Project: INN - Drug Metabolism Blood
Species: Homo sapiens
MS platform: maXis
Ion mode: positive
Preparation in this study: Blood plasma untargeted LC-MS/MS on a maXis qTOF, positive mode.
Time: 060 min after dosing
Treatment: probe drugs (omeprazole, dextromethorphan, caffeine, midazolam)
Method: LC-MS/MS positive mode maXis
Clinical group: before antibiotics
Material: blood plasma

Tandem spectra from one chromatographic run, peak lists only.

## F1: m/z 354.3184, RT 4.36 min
-----
85.1019 10
89.0424 9
95.0150 28
97.0510 15
97.0955 11
99.0633 22
101.0427 17
111.0628 14
112.0372 8
113.0767 23
117.0745 21
118.0773 8
127.0958 12
131.0885 38
139.0791 11
147.0815 30
149.0989 18
161.1324 11
165.0585 11
181.1943 9
211.0981 11
240.0997 9
251.2723 10
258.2268 11
283.2403 9
295.2784 45
296.2814 20
313.2934 52
314.2952 9
327.2359 8
331.3021 100
332.3041 29
339.2272 13
347.2117 9
349.3069 31
354.3177 72
-----

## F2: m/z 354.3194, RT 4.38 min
-----
79.9143 8
80.9491 8
101.0420 20
113.0783 28
115.0757 11
118.0786 9
123.1218 8
127.0879 9
131.0882 14
133.0870 10
139.1159 8
141.1094 13
149.0791 16
150.1060 8
169.0580 8
173.1328 8
181.2004 8
187.0795 11
203.1235 8
225.2611 11
233.1949 9
243.2053 8
279.1553 8
294.2280 9
295.2799 14
313.1678 8
313.2911 50
314.2919 18
322.1794 10
329.1990 12
331.3013 100
332.3104 39
334.2729 13
349.2560 9
351.2889 11
354.3222 69
-----

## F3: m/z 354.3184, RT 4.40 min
-----
75.0262 11
77.0073 13
81.0742 6
83.0889 13
98.9729 8
113.0780 10
117.0727 5
123.0057 6
127.1048 5
129.0758 11
131.0889 5
134.0912 5
135.0884 7
136.0881 5
141.0940 5
152.0758 6
154.1747 6
166.0939 5
167.0733 9
173.1391 6
251.2742 6
286.2837 5
295.2820 19
313.2942 40
317.2083 5
321.2810 7
331.1471 6
331.3046 100
332.3033 38
333.2942 11
333.3197 6
339.1819 5
339.2658 6
349.3148 15
352.3211 5
354.3156 29
-----

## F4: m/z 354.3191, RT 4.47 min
-----
75.0293 8
77.0068 15
85.0514 7
89.0434 8
99.0638 11
101.0405 8
111.0627 9
111.1192 5
113.0768 4
117.0743 7
121.0710 5
127.0965 12
129.0774 6
131.0902 19
137.0584 6
147.0798 5
149.0988 8
151.0796 5
175.0250 5
181.0464 5
251.2704 9
267.2018 6
293.2117 5
295.2892 9
304.1817 6
313.2926 34
314.2971 25
317.2502 6
321.3179 5
331.3041 100
332.3036 16
333.2875 5
333.3217 5
335.2930 5
349.3076 13
354.3214 31
-----

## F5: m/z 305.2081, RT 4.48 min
-----
131.0863 4
143.1057 3
161.0574 4
196.9811 3
209.1476 3
220.2194 4
221.1008 3
223.1141 2
224.1041 5
247.2511 4
288.2340 4
299.9040 3
305.2100 100
-----

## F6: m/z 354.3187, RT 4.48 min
-----
75.0280 12
77.0067 12
95.0035 5
95.0180 9
99.0666 11
103.0596 4
107.0507 4
111.1172 5
113.0618 5
117.0734 6
125.0973 4
127.0941 4
129.0754 5
131.0898 23
135.0857 9
139.1513 7
145.1078 5
147.0863 4
149.0964 4
153.1101 4
157.0648 4
200.1042 4
204.7818 4
229.2050 5
283.2405 4
295.2832 8
313.2583 9
313.2928 46
314.2912 7
327.1821 6
331.3047 100
332.3094 30
334.2173 4
349.3208 13
350.3177 11
354.3176 44
-----

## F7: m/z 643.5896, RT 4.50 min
-----
97.0309 24
141.0245 43
171.0160 26
188.0878 41
236.8680 34
301.9937 28
305.2097 21
320.2236 24
322.8395 28
327.1885 25
329.2030 40
331.2314 33
342.3147 22
381.2030 27
383.2286 28
391.3033 89
399.2820 22
406.1850 21
411.3218 21
483.0412 24
525.2032 33
528.8010 28
533.0511 20
544.2965 28
550.3195 23
563.3791 24
564.0287 31
606.1131 23
607.3339 25
617.4553 26
627.3039 27
634.3771 21
640.3151 33
640.4201 30
641.4029 33
643.5810 100
-----

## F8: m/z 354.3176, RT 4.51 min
-----
75.0287 12
77.0090 8
79.0234 9
83.0875 5
95.0159 5
99.0633 6
101.0419 4
107.0579 6
111.1167 6
113.0796 9
117.0739 21
121.0683 6
121.1004 5
131.0885 9
132.0907 5
147.0857 9
147.1059 5
155.1258 10
167.1340 6
168.0766 4
195.1221 7
285.2560 5
289.1282 6
295.2246 5
295.2780 13
296.2899 8
313.2921 61
314.2921 18
320.2671 5
322.9865 5
331.3027 100
332.2667 7
332.3012 46
333.3132 9
349.3063 8
354.3193 74
-----

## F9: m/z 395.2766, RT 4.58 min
-----
81.0724 5
114.0593 5
151.0365 6
197.0770 4
200.0264 5
223.1212 5
235.1180 8
237.1914 4
275.2003 4
279.9791 5
299.1352 5
317.2567 6
321.2727 7
327.1809 9
337.2379 4
349.0919 7
352.1807 4
353.1781 4
353.2632 4
353.2866 4
354.2831 6
355.1775 6
355.2107 5
355.2721 7
359.2234 13
361.2803 6
369.8979 7
373.1108 5
377.2256 5
379.3222 11
380.3252 6
393.2108 5
393.2405 15
393.2954 13
393.3468 8
395.2740 100
-----

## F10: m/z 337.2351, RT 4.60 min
-----
125.0209 16
137.0493 9
150.1083 5
180.1043 5
181.0513 5
193.0791 12
221.1134 7
255.1767 9
279.2214 5
293.2559 12
295.1513 6
298.2704 7
303.2253 6
320.2527 6
321.2426 13
335.2270 22
335.3041 19
337.2341 100
-----

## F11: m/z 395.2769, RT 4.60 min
-----
80.9492 10
123.0514 4
135.1173 4
145.0444 5
151.1510 5
199.0733 5
200.0738 6
215.0713 5
215.1767 5
217.0769 3
221.1156 3
229.1883 5
235.2044 4
249.1791 4
256.7755 7
287.1499 6
290.1818 4
294.1488 5
299.1035 4
311.1913 4
336.2315 4
337.1089 7
337.2323 8
353.2874 10
357.2073 5
359.2209 3
361.2776 6
377.2196 4
379.2666 4
379.3116 5
392.4578 4
393.2007 5
393.2473 9
393.2799 5
395.2726 100
-----

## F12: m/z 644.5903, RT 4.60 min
-----
121.0157 54
153.0047 31
197.0792 33
215.0528 22
285.2451 34
292.2159 30
301.0732 32
309.1316 24
309.2296 25
313.0532 33
313.1625 27
313.2030 26
315.2020 33
324.8510 29
340.1320 27
346.1743 29
349.2267 27
355.2726 29
357.1622 29
358.1765 29
373.3048 45
374.2887 23
391.3076 100
423.0553 27
423.1905 28
430.3073 36
444.2625 24
573.1934 33
581.2303 32
605.4318 28
608.3747 24
625.2143 24
627.2537 26
641.3107 27
642.3824 28
644.5921 74
-----

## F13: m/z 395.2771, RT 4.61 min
-----
98.0721 3
107.0877 2
143.0017 3
145.0478 4
147.0478 3
172.0513 3
175.1571 3
185.0611 3
199.0811 2
219.2161 2
241.1458 3
247.1790 4
252.1348 5
261.1500 2
273.1316 3
279.1739 3
299.1495 5
301.1825 3
308.2398 3
309.0933 2
309.1787 3
311.1932 6
321.7455 2
335.1841 2
347.2090 2
353.1966 9
353.2844 2
356.3317 2
358.2847 3
359.2184 12
359.2766 3
359.3041 5
360.7836 3
380.1970 5
393.2713 5
395.2775 100
-----

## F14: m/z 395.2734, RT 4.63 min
-----
91.0552 6
93.0686 7
133.0991 6
139.0397 5
180.0004 7
183.0954 5
189.0396 6
199.1503 7
215.1786 5
216.1849 7
222.8475 6
223.0395 6
225.1634 7
231.0580 5
237.1463 5
253.1826 13
279.1164 7
298.9237 7
301.0228 7
304.2648 7
305.2565 5
323.0863 7
324.2456 4
327.1877 7
328.1955 6
334.2407 5
337.2008 6
353.2864 12
354.2083 9
359.2227 8
375.2841 4
375.9917 6
376.2759 5
379.3112 10
393.2996 12
395.2729 100
-----

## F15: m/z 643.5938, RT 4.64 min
-----
123.0169 7
146.1018 7
155.1488 8
169.0971 8
171.0072 7
213.1875 11
233.0719 9
263.2145 10
274.9914 8
319.2240 7
329.1493 8
343.2090 9
391.2567 7
391.3052 61
392.3132 11
393.2959 11
407.3012 12
455.1294 10
469.1379 10
476.7816 10
480.3144 9
490.1279 12
504.2700 8
514.1629 7
521.6524 9
525.0676 8
532.7131 7
549.2800 7
553.4332 8
581.3352 9
604.2015 8
609.4155 9
624.3184 13
624.5136 7
640.4858 10
643.5934 100
-----

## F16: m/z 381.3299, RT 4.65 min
-----
78.0137 5
223.1076 5
241.0572 7
261.1161 4
267.0254 4
267.1831 3
270.1991 4
277.2146 7
309.2014 3
313.1732 3
321.2415 4
323.1858 3
323.2540 6
329.1820 4
343.2177 5
347.2614 7
348.7360 5
355.2143 3
358.1687 6
358.7432 5
359.3366 3
371.2552 7
379.3282 8
381.3277 100
-----

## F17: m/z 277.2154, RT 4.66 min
-----
121.1014 5
147.1151 5
167.1375 3
203.1760 4
218.9174 4
237.1740 7
277.2151 100
-----

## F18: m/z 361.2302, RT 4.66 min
-----
87.0394 9
124.0168 8
143.1055 6
151.1108 7
160.0663 7
192.0742 8
193.0792 10
235.1351 5
245.1188 13
256.2620 6
258.1438 7
287.1536 6
319.1852 8
327.2361 7
341.1618 9
341.2513 6
342.2637 6
343.2691 7
347.7447 9
351.2555 8
359.2863 7
361.2346 100
-----

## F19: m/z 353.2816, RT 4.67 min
-----
75.0288 6
77.0079 10
93.0355 3
95.0164 10
97.1058 6
99.0651 7
101.0454 3
113.0801 5
117.0734 9
121.0684 6
125.0775 5
131.0908 15
135.1168 4
136.0848 4
143.0917 4
147.0861 7
149.0988 3
159.0786 4
167.1258 3
255.2101 3
261.2132 4
265.2214 3
274.8563 4
275.2312 4
291.2370 4
295.2826 10
296.2728 4
313.2929 32
314.2980 14
331.3041 100
332.3081 21
337.2090 3
349.3102 13
350.3243 4
351.2146 4
353.2805 18
-----

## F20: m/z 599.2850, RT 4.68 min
-----
153.1284 5
175.1081 4
196.0645 6
207.1757 5
212.1261 5
238.1479 5
245.0853 4
250.1068 5
251.0312 5
253.1273 7
255.0831 5
266.9588 4
279.2276 5
285.1338 5
287.1291 4
292.2410 5
293.2195 4
299.1522 5
301.1368 8
313.1560 100
314.1590 29
316.1576 7
319.2112 4
324.1557 3
347.1151 4
349.1693 6
372.2930 6
420.1928 4
420.2722 10
422.2428 5
429.2704 5
431.2327 7
451.2773 4
485.3239 5
563.4493 6
581.4098 9
-----

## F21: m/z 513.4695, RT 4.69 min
-----
95.0861 5
101.8821 5
136.1184 5
140.0704 17
157.1018 6
203.0663 5
204.1413 5
214.0882 5
242.9891 5
260.9467 6
265.2488 7
279.0980 5
315.2811 5
327.2620 6
332.1439 5
337.1991 5
339.2885 40
340.2921 18
342.6605 4
350.7881 7
359.2831 8
359.7821 5
368.2835 5
381.6720 4
429.3339 4
439.3223 4
447.3359 9
448.3492 4
455.2309 5
457.3326 6
473.2263 5
495.6634 5
496.3621 5
510.3951 6
511.4137 4
513.4699 100
-----

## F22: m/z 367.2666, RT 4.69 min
-----
169.0730 12
179.0026 9
203.0933 6
225.1835 9
229.0063 10
229.1287 12
257.1420 28
265.1689 7
267.1960 8
270.1427 14
275.1576 35
293.1593 7
303.1416 7
305.2513 9
305.2756 9
313.1825 11
321.1657 10
326.1842 13
331.2972 13
338.2346 14
347.3312 9
363.1616 10
365.1387 10
365.2612 33
365.2911 11
367.2624 100
-----

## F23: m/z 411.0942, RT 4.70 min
-----
83.0225 4
127.0548 3
136.1201 2
138.0652 2
141.0876 2
147.0801 2
157.9612 2
171.0454 3
189.1663 2
205.1601 2
212.1554 1
237.1858 1
242.9748 3
254.1707 1
265.1846 2
285.2267 1
296.9961 2
298.2722 2
303.1567 2
315.2694 2
321.6773 2
340.2373 2
345.2289 1
345.2515 1
347.2945 3
350.1343 2
354.1903 2
363.3196 2
376.3066 2
377.3069 2
405.7888 2
408.9975 2
409.1693 2
409.1954 2
409.2593 5
411.0940 100
-----

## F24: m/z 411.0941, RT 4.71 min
-----
121.0676 2
121.1000 2
129.0683 1
130.0466 2
155.0090 2
159.0676 1
161.0977 1
176.1518 2
223.1747 1
233.1494 1
245.1578 1
246.1555 1
251.2009 2
253.1507 2
257.1809 2
265.2576 2
291.2304 1
299.2729 1
309.1761 2
315.2626 2
327.2761 1
328.0776 1
331.3054 2
333.2850 2
336.7545 2
350.3114 1
353.2806 3
359.3045 4
377.3057 2
391.2516 2
393.2307 2
393.3039 2
396.3704 1
397.2748 1
409.2548 9
411.0929 100
-----

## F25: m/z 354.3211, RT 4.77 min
-----
75.0276 17
77.0068 22
79.0232 7
85.1002 5
89.0437 5
95.0167 22
99.0645 21
103.0589 5
107.0523 6
113.0801 11
117.0761 11
121.0690 9
129.0733 7
131.0892 21
145.0993 5
147.0818 7
148.0826 6
162.1024 4
165.1322 4
227.2302 4
256.2218 4
264.0735 4
285.2610 4
295.2803 9
296.2845 10
307.2614 8
313.2918 42
314.2969 15
331.3024 100
332.3123 23
333.2997 12
334.3123 4
337.2140 4
349.3100 16
352.2592 5
354.3167 58
-----

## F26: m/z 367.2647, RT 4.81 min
-----
82.9489 8
106.0916 7
109.0684 9
143.0859 10
164.9272 5
177.0327 3
178.9633 6
179.1370 8
181.9530 5
205.0802 7
207.1377 8
234.2307 4
246.1929 7
251.2009 6
259.0166 4
261.1792 4
261.2544 5
265.2237 6
266.8808 6
286.2481 6
290.2552 6
291.1975 4
303.2649 6
307.2652 4
311.2451 6
313.2534 5
321.2490 7
322.2818 5
329.2523 10
332.2658 4
349.2726 9
350.2679 5
356.2462 5
365.0731 6
365.2274 19
367.2624 100
-----

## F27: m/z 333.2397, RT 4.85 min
-----
83.0821 3
97.0160 3
104.8939 3
116.8786 2
135.1188 3
149.0473 2
154.0754 2
156.9960 2
175.1319 3
179.0675 3
193.0528 2
195.1357 3
225.0822 2
225.1348 3
225.1840 5
240.1189 2
240.2684 7
243.0918 3
267.2686 2
292.1661 3
313.1640 3
317.2116 2
325.3340 3
331.2574 4
331.3456 2
333.2417 100
-----

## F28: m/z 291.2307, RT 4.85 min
-----
121.0154 13
137.0060 5
155.0167 9
171.0248 7
185.0269 8
223.1360 8
224.1132 7
253.0732 4
291.2331 100
-----

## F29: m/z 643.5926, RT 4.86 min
-----
120.9968 7
137.0115 18
137.1306 8
151.0263 9
157.0983 12
171.9926 7
208.9183 7
265.1586 9
290.2186 8
311.1374 10
333.2417 9
343.2214 20
343.2873 8
363.0368 7
363.3088 8
372.2473 7
373.2932 9
375.2914 8
391.3071 45
393.3013 9
405.3278 8
407.2534 8
407.2962 17
422.3775 7
432.3612 9
438.2370 7
461.3499 8
523.0658 7
541.2632 7
544.2741 9
579.3907 8
605.3102 8
641.3622 10
641.3987 14
641.7922 8
643.5880 100
-----

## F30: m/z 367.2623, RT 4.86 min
-----
129.0707 7
163.1520 14
193.0819 5
196.0480 8
196.1040 8
197.0000 5
205.1621 8
206.1623 9
213.0015 11
214.0259 8
263.1557 12
286.2583 9
304.2725 10
329.2050 12
331.2681 22
331.3091 6
332.2811 9
334.2841 8
335.2627 6
342.1506 6
348.2694 11
351.2944 17
351.3344 9
365.1406 8
365.2727 22
367.2625 100
-----

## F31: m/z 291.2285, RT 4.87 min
-----
121.0145 5
122.0140 8
137.0079 6
153.0023 8
159.1196 12
171.0189 7
214.1029 13
223.1179 18
224.1198 7
239.1143 10
243.1425 7
251.0694 7
278.1517 9
291.2310 100
-----

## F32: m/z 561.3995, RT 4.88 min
-----
88.0495 6
139.0322 6
179.9502 6
223.1688 4
263.2037 8
281.2455 6
288.1944 5
305.1293 6
306.1595 6
310.2875 5
320.1115 5
320.6978 9
321.1001 5
338.1724 7
343.2245 5
359.0226 5
359.2199 5
397.2780 5
398.7833 5
404.3636 6
409.2500 6
459.9604 8
467.1845 10
480.3892 6
490.1681 6
500.1968 5
514.3992 5
516.3519 7
524.3978 6
526.2833 5
543.2435 6
558.2889 5
558.3877 14
559.3969 39
559.6114 5
561.3934 100
-----

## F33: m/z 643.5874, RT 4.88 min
-----
78.0081 5
121.0129 21
137.0071 19
153.0051 7
171.0166 17
271.2330 5
281.1414 5
298.1667 5
319.2671 7
334.1403 6
337.2310 5
340.2006 6
343.2186 7
343.2916 5
345.1937 5
345.2264 6
346.2546 7
347.2639 7
375.2887 5
391.3055 47
392.3076 14
393.3044 6
407.2997 5
408.3108 5
427.1504 7
471.3671 8
510.3055 7
511.2205 7
515.3774 6
538.3451 5
602.5014 5
641.3232 7
641.4081 5
641.5549 10
641.6697 5
643.5950 100
-----

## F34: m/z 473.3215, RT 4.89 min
-----
83.0870 60
137.1347 78
141.0873 59
171.1147 51
172.1048 57
194.1642 65
194.9376 49
194.9754 46
215.1757 41
217.9608 44
220.9672 49
235.9618 100
238.2283 38
265.2282 60
268.0261 52
283.1986 44
287.1654 49
297.2038 44
303.1779 51
304.2456 89
305.1420 46
307.2606 46
323.6957 51
328.1242 40
341.2243 52
392.2451 38
399.2939 40
407.3507 40
408.3431 43
425.3235 73
429.3713 60
435.3302 60
441.3352 95
457.3816 49
470.4355 40
471.2253 71
-----

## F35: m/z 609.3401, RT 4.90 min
-----
144.1118 4
165.0914 4
182.8995 4
197.0948 5
214.0735 3
225.2266 4
279.2127 4
280.2301 4
293.1669 3
294.2106 4
297.2399 4
306.2506 4
310.1415 4
312.2175 4
312.2590 3
327.2643 3
333.1539 3
337.2353 3
365.2567 3
374.2072 4
391.2888 4
404.0842 3
430.2126 3
435.2295 4
439.8022 4
445.2632 3
452.3091 4
463.7330 3
481.3525 3
513.3724 3
549.3113 5
568.2783 3
606.3460 3
606.4264 5
607.6965 3
609.3373 100
-----

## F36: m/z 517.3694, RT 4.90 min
-----
80.9486 5
82.9455 5
95.0875 12
121.0962 5
124.1205 6
152.9843 5
191.1353 5
197.1331 5
209.0871 6
221.1485 5
279.2251 5
280.2412 6
291.1187 5
318.1653 7
327.2624 6
333.2385 8
345.2791 8
356.2786 6
368.2890 17
369.2839 7
395.2913 5
418.3027 5
447.3421 7
450.3703 6
461.2045 6
473.3629 7
475.2866 6
475.3718 7
481.3156 5
483.3336 6
483.3762 5
498.3322 5
501.3510 5
503.3039 6
515.3290 8
517.3711 100
-----

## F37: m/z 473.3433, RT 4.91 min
-----
111.1198 6
113.0983 5
122.0249 5
131.0881 6
143.9978 6
147.1206 6
155.1139 8
174.1353 7
178.9374 5
181.1154 7
203.1102 6
223.0987 10
225.1016 5
241.1049 7
251.2055 6
263.2394 6
267.1310 5
267.7085 5
307.1859 5
321.3376 7
329.2620 7
343.2708 6
363.2532 8
373.2192 5
386.7819 6
412.3289 11
413.2052 5
415.3452 6
417.3453 5
427.3637 7
429.9716 6
452.2642 7
457.2910 6
471.2994 10
471.3515 5
473.3416 100
-----

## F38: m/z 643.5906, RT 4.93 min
-----
121.0120 23
122.0185 11
123.0107 6
137.0064 13
139.0152 5
153.0052 12
167.0686 9
194.1150 8
207.1063 10
220.1420 7
231.0895 5
296.1757 5
311.2057 5
313.2971 5
337.2388 11
337.2725 6
338.2523 6
344.2612 5
375.2686 6
391.3046 47
392.3058 10
407.2961 10
408.3005 7
409.3179 7
447.1931 5
449.3520 5
477.0937 8
490.3188 6
491.2351 7
511.3894 7
513.4336 6
583.3514 5
584.1865 8
614.3945 7
629.4467 6
643.5857 100
-----

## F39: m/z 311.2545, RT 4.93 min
-----
109.0993 7
117.0382 4
117.0780 10
119.0876 11
127.0268 8
131.0875 7
139.1133 8
161.1045 5
253.2355 6
285.1185 9
291.2019 5
293.2510 5
294.2496 6
309.2054 5
309.2376 4
309.2735 5
311.2586 100
-----

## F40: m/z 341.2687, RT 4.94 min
-----
95.0856 12
109.0993 10
135.0453 9
153.0524 10
189.0954 9
189.1255 8
246.9754 8
257.0891 8
281.2719 10
296.2939 11
298.0295 9
322.2790 5
323.1559 8
324.3258 7
325.2808 7
327.2374 11
339.0852 7
341.2684 100
-----
